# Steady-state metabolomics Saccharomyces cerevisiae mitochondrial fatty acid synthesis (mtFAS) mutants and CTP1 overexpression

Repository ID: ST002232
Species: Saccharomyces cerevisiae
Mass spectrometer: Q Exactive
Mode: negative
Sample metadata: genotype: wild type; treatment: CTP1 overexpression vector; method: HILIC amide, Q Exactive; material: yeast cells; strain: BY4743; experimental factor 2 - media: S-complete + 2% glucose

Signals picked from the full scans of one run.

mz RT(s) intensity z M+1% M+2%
173.058 316 3.1e6 - - -
183.043 316 3.0e6 - - -
283.095 316 3.0e6 - - -
228.053 316 3.0e6 - - -
116.026 316 1.4e7 - - -
184.063 316 1.3e7 - - -
147.032 316 1.1e7 - - -
159.032 316 1.1e7 - - -
120.021 316 8.9e6 - - -
82.041 316 8.7e6 - - -
96.057 316 8.6e6 - - -
170.048 316 8.3e6 - - -
82.030 316 6.3e6 - - -
123.020 316 5.2e6 - - -
118.005 316 4.9e6 - - -
137.036 316 4.7e6 - - -
104.026 316 4.3e6 - - -
119.037 316 4.1e6 - - -
165.078 316 3.8e6 - - -
125.036 316 3.6e6 - - -
96.009 316 3.3e6 - - -
166.062 316 3.2e6 - - -
79.030 316 3.2e6 - - -
175.026 316 3.2e6 - - -
177.078 316 1.1e7 - - -
135.068 316 6.2e6 - - -
230.068 316 4.7e6 - - -
138.031 316 4.5e6 - - -
134.060 316 4.2e6 - - -
276.100 316 4.0e6 - - -
238.074 316 3.4e6 - - -
137.047 316 3.4e6 - - -
177.042 317 4.5e6 - - -
149.084 317 3.4e6 - - -
110.025 317 3.1e6 - - -
82.030 317 7.2e6 - - -
243.062 317 6.6e6 - - -
132.021 317 6.2e6 - - -
172.052 317 5.9e6 - - -
81.046 317 5.8e6 - - -
138.068 317 4.9e6 - - -
254.116 317 4.0e6 - - -
173.066 317 4.0e6 - - -
151.063 317 3.7e6 - - -
94.041 317 3.6e6 - - -
215.105 317 3.6e6 - - -
268.095 319 4.6e6 - - -
192.034 319 1.4e7 - - -
173.083 321 1.0e7 1 10 -
174.079 321 8.0e6 - - -
162.079 321 6.6e6 - - -
199.063 321 5.9e6 - - -
201.090 321 5.3e6 - - -
204.089 321 5.1e6 - - -
266.116 321 5.1e6 - - -
134.073 321 4.7e6 - - -
279.111 321 4.6e6 - - -
278.116 321 4.3e6 - - -
240.100 321 3.9e6 - - -
203.094 321 3.7e6 - - -
222.079 321 3.7e6 - - -
130.046 321 3.2e6 - - -
280.095 321 3.1e6 - - -
208.063 321 3.1e6 - - -
305.127 321 3.1e6 - - -
269.116 321 3.1e6 - - -
217.073 321 3.1e6 - - -
215.058 321 3.0e6 - - -
82.041 321 8.0e6 - - -
214.110 321 3.2e6 - - -
192.034 322 1.2e7 - - -
114.056 322 5.6e6 - - -
553.335 322 3.8e6 - - -
451.266 322 4.8e6 - - -
119.025 323 1.2e7 - - -
252.100 323 1.1e7 - - -
159.032 323 1.0e7 - - -
191.058 323 6.1e6 - - -
253.084 323 5.7e6 - - -
227.069 323 4.9e6 - - -
240.089 323 4.6e6 - - -
249.089 323 4.3e6 - - -
158.056 323 4.1e6 - - -
230.105 323 3.9e6 - - -
216.053 323 3.8e6 - - -
165.078 323 3.7e6 - - -
179.058 323 3.5e6 - - -
198.042 323 3.5e6 - - -
165.042 323 3.2e6 - - -
294.111 323 3.1e6 - - -
553.335 323 4.4e6 - - -
96.057 324 8.5e6 - - -
110.036 324 7.4e6 - - -
82.030 324 6.8e6 - - -
121.028 324 4.9e6 - - -
146.056 324 4.0e6 - - -
94.041 324 3.5e6 - - -
552.331 325 1.3e7 - - -
478.294 325 1.3e7 1 28 -
538.315 325 7.2e6 - - -
528.286 325 5.3e6 - - -
536.319 325 3.9e6 - - -
81.046 325 5.4e6 - - -
107.038 325 4.9e6 - - -
106.045 325 4.7e6 - - -
82.041 326 9.8e6 - - -
82.030 326 6.0e6 - - -
94.005 326 3.0e6 - - -
97.005 326 3.1e6 - - -
116.929 327 8.3e6 - - -
243.062 327 7.6e6 - - -
192.034 327 5.8e6 - - -
136.029 327 3.7e6 - - -
114.056 327 3.4e6 - - -
279.039 327 5.1e6 - - -
212.094 327 9.5e6 - - -
239.105 327 7.4e6 1 15 -
250.085 327 3.9e6 - - -
151.099 327 3.5e6 - - -
202.074 328 1.1e7 - - -
200.094 328 9.7e6 - - -
189.078 328 9.0e6 - - -
223.074 328 7.3e6 - - -
216.089 328 6.9e6 - - -
227.105 328 6.3e6 - - -
243.100 328 6.0e6 - - -
188.094 328 5.9e6 - - -
226.074 328 5.9e6 - - -
229.084 328 5.9e6 - - -
264.100 328 5.8e6 - - -
266.116 328 5.2e6 - - -
279.111 328 4.6e6 - - -
251.105 328 4.5e6 - - -
215.069 328 4.3e6 - - -
230.068 328 4.2e6 - - -
278.116 328 4.0e6 - - -
267.100 328 3.8e6 - - -
280.095 328 3.8e6 - - -
149.036 328 3.7e6 - - -
276.100 328 3.7e6 - - -
282.111 328 3.7e6 - - -
291.111 328 3.5e6 - - -
190.063 328 3.5e6 - - -
249.089 328 3.4e6 - - -
191.094 328 3.3e6 - - -
269.116 328 3.3e6 - - -
195.068 328 3.2e6 - - -
242.105 328 3.2e6 - - -
244.084 328 3.2e6 - - -
170.073 328 3.2e6 - - -
131.041 328 3.2e6 - - -
235.074 328 3.1e6 - - -
265.084 328 3.1e6 - - -
201.042 328 3.1e6 - - -
215.105 328 3.1e6 - - -
173.066 328 3.0e6 - - -
238.074 328 3.0e6 - - -
478.294 328 1.2e7 - - -
528.287 328 5.3e6 1 24 -
108.040 329 3.7e6 - - -
240.100 330 3.7e6 - - -
250.085 330 3.7e6 - - -
254.116 330 3.2e6 - - -
96.057 330 7.4e6 - - -
82.030 330 6.4e6 - - -
106.038 330 5.8e6 - - -
137.036 330 4.4e6 - - -
104.026 330 4.3e6 - - -
203.058 330 4.1e6 - - -
552.331 330 1.4e7 1 35 -
629.352 330 6.6e6 - - -
192.034 331 4.7e6 - - -
279.039 331 3.1e6 - - -
107.038 334 5.5e6 - - -
106.045 334 5.0e6 - - -
134.895 334 1.5e7 - - -
136.035 334 1.3e7 - - -
243.062 334 1.1e7 - - -
82.030 334 5.9e6 - - -
192.034 334 4.4e6 - - -
318.065 334 4.3e6 - - -
94.005 334 3.7e6 - - -
538.315 335 8.3e6 1 33 -
528.286 335 5.5e6 - - -
478.294 335 1.2e7 1 26 -
82.030 336 6.8e6 - - -
81.046 336 4.4e6 - - -
107.038 337 5.6e6 - - -
478.294 337 1.4e7 - - -
553.334 337 5.4e6 - - -
528.286 337 5.3e6 - - -
82.041 338 9.0e6 - - -
147.032 338 8.9e6 - - -
94.005 338 3.3e6 - - -
238.074 338 3.3e6 - - -
239.105 338 5.6e6 - - -
217.073 338 3.1e6 - - -
278.116 338 3.0e6 - - -
188.094 338 5.6e6 - - -
266.116 338 4.9e6 - - -
